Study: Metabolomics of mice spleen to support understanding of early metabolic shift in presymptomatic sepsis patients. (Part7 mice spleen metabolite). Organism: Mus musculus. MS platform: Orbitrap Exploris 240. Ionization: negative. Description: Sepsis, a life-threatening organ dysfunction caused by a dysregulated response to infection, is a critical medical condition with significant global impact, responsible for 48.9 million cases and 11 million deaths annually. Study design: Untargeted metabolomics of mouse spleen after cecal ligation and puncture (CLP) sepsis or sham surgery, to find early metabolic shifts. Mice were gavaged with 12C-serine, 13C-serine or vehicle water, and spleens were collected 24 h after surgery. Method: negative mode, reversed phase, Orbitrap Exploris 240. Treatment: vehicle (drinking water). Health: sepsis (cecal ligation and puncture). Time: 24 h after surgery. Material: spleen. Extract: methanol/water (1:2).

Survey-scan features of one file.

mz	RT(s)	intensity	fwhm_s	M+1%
147.049	74	1.3e6	3	13
246.073	74	1.1e6	3	9
367.105	74	8.0e5	5	-
205.083	74	6.6e6	3	8
300.040	74	1.7e6	3	9
126.905	74	1.3e6	2	-
135.030	74	7.5e5	5	-
215.033	75	2.4e6	5	6
232.094	75	2.3e6	3	9
68.996	75	1.0e6	7	-
247.057	76	9.6e5	3	-
229.047	76	8.3e5	3	9
333.178	76	7.3e5	3	14
179.056	76	9.3e5	6	6
203.067	77	8.3e6	3	8
68.996	77	8.6e5	3	-
293.049	77	8.3e5	4	9
323.060	77	8.0e5	5	10
272.055	78	9.9e5	3	9
162.839	78	6.8e5	3	-
160.842	78	6.8e5	3	-
244.142	79	1.3e6	3	9
260.089	80	9.4e5	6	10
185.022	80	1.1e7	3	5
256.060	80	5.4e6	4	8
406.112	80	4.2e6	3	14
216.099	80	3.2e6	3	8
334.076	80	2.7e6	3	11
233.078	80	2.6e6	3	8
175.073	80	2.4e6	3	6
145.062	80	1.4e6	3	6
283.079	80	6.9e5	3	8
262.105	82	8.8e5	3	8
301.163	82	8.2e5	3	11
368.059	82	8.1e5	3	13
300.040	83	2.0e6	3	7
68.996	83	8.6e5	11	-
189.088	84	2.4e6	3	8
273.121	84	7.6e5	3	12
246.110	84	1.4e6	3	8
261.073	85	3.2e6	3	10
233.078	86	4.1e6	3	9
235.039	86	2.6e6	3	8
287.052	87	1.7e6	3	11
159.078	88	7.9e6	3	6
219.099	88	2.8e6	3	8
203.067	88	2.5e6	3	7
302.147	88	2.2e6	3	12
185.057	88	1.2e6	3	7
380.168	88	2.7e6	3	15
334.076	88	1.6e6	4	12
256.059	88	1.5e6	4	9
178.978	91	8.1e5	4	4
206.973	91	7.4e5	4	5
217.083	93	4.0e7	2	9
247.094	93	8.9e6	2	8
425.081	93	3.9e6	2	17
381.115	93	3.2e6	2	-
261.073	93	3.0e6	2	10
231.932	93	3.0e6	3	-
189.088	93	2.7e6	2	-
274.105	93	2.6e6	2	-
351.104	93	2.5e6	2	-
243.062	93	2.5e6	2	10
187.942	93	2.4e6	3	-
244.167	93	2.3e6	2	13
159.077	93	1.8e6	3	7
221.060	93	1.8e6	2	-
216.099	93	1.8e6	3	10
203.067	93	1.8e6	3	7
199.072	93	1.6e6	2	-
88.040	93	1.4e6	3	-
333.094	93	1.4e6	2	-
409.110	93	1.1e6	2	-
219.099	93	9.6e5	3	-
235.039	93	9.2e5	2	-
185.057	93	8.7e5	3	11
201.088	93	8.2e5	2	-
129.019	93	7.6e5	2	9
233.078	93	6.5e5	3	-
226.996	94	9.9e6	3	7
305.013	94	7.3e6	4	8
112.986	94	6.0e6	5	1
173.009	94	5.1e6	3	7
99.009	94	2.3e6	3	4
191.020	94	1.3e6	3	8
202.079	94	1.1e6	3	15
229.083	94	1.1e6	2	-
142.999	94	9.3e5	3	-
111.009	94	8.4e5	3	6
208.986	94	7.7e5	3	6
68.996	94	6.8e5	5	-
253.131	94	6.0e6	3	9
347.025	94	1.2e6	3	13
365.036	94	7.2e5	3	13
254.015	94	6.8e5	4	8
287.002	94	6.5e5	4	12
166.018	96	7.3e6	4	4
133.014	96	3.0e6	3	4
275.089	98	2.7e6	3	10
145.931	102	9.6e5	9	-
215.868	102	8.6e5	9	3
125.873	102	8.2e5	5	-
225.897	105	1.1e6	9	3
135.902	105	9.1e5	10	-
235.926	106	1.6e6	11	5
178.978	106	1.1e6	11	4
206.973	106	1.0e6	11	-
201.136	106	7.9e5	3	8
230.115	107	1.7e6	3	10
358.209	108	2.1e6	3	17
145.931	108	1.3e6	5	-
332.068	110	5.0e6	3	13
403.141	110	1.2e6	2	-
288.078	110	1.1e6	3	10
378.073	110	1.0e6	3	16
449.147	110	1.0e6	2	-
217.004	110	9.9e5	3	4
68.996	110	8.6e5	11	-
262.002	110	8.3e5	3	9
145.931	111	1.6e6	15	2
260.994	111	1.2e6	4	-
276.139	111	6.7e5	3	10
203.104	114	1.2e7	3	8
327.969	114	1.3e6	3	17
496.103	114	1.0e6	2	-
173.093	114	9.9e5	3	-
348.026	114	8.7e5	3	11
337.998	114	8.4e5	3	14
460.126	114	8.1e5	2	-
272.173	115	1.5e6	3	11
317.937	119	6.9e5	4	10
225.897	122	1.5e6	8	3
215.868	122	1.4e6	7	2
135.902	122	1.3e6	9	1
125.873	122	1.2e6	7	2
89.024	124	3.4e6	2	-
174.041	125	7.3e5	3	6
89.024	126	2.5e7	3	3
187.042	126	2.5e6	3	7
231.968	126	2.2e6	4	-
231.099	127	5.7e6	3	10
244.130	130	1.4e6	3	9
217.119	133	4.0e6	4	9
341.984	133	9.2e5	3	12
352.013	133	6.8e5	3	13
306.050	135	7.9e5	5	9
215.869	137	1.0e6	5	-
225.897	138	1.5e6	7	3
217.866	138	6.7e5	5	-
135.902	138	1.4e6	7	-
145.931	139	1.8e6	9	-
292.966	140	1.4e6	4	-
396.012	141	3.2e6	3	16
231.932	141	1.5e6	6	-
187.942	141	1.2e6	6	-
442.017	141	1.2e6	3	15
148.044	141	8.4e5	3	6
68.996	141	7.5e5	5	-
215.869	145	1.3e6	6	2
125.873	145	1.2e6	6	3
258.182	149	3.1e6	4	13
306.077	149	1.9e6	4	10
68.996	150	8.2e5	8	1
111.020	150	1.0e6	3	4
128.035	158	1.0e6	4	5
252.900	158	8.3e5	4	-
262.929	158	7.3e5	5	6
258.182	163	4.3e6	5	12
178.978	164	1.0e6	119	-
206.973	165	8.4e5	120	-
267.146	167	2.8e6	4	12
215.868	170	1.7e6	16	2
125.873	170	1.4e6	16	3
100.934	176	7.7e5	2	-
260.125	180	6.7e5	5	12
245.114	183	1.7e6	4	10
187.109	185	3.7e6	5	8
332.031	185	1.2e6	4	12
322.003	185	1.1e6	4	11
311.974	185	7.0e5	6	9
127.870	189	9.1e5	14	-
242.078	201	1.9e6	5	9
227.894	206	7.2e5	26	-
215.869	208	1.7e6	24	2
125.873	208	1.5e6	9	-
127.870	208	9.4e5	25	-
173.093	213	2.6e6	4	7
225.897	219	2.1e6	27	-
125.873	219	1.5e6	16	-
244.130	227	1.6e6	6	11
167.021	228	1.1e6	6	6
145.931	229	2.2e6	37	-
360.099	230	2.8e6	3	15
275.010	230	1.6e6	5	-
406.104	230	7.5e5	3	17
68.996	231	6.6e5	9	-
225.897	237	2.1e6	10	3
135.902	237	1.8e6	18	-
215.869	238	1.5e6	9	2
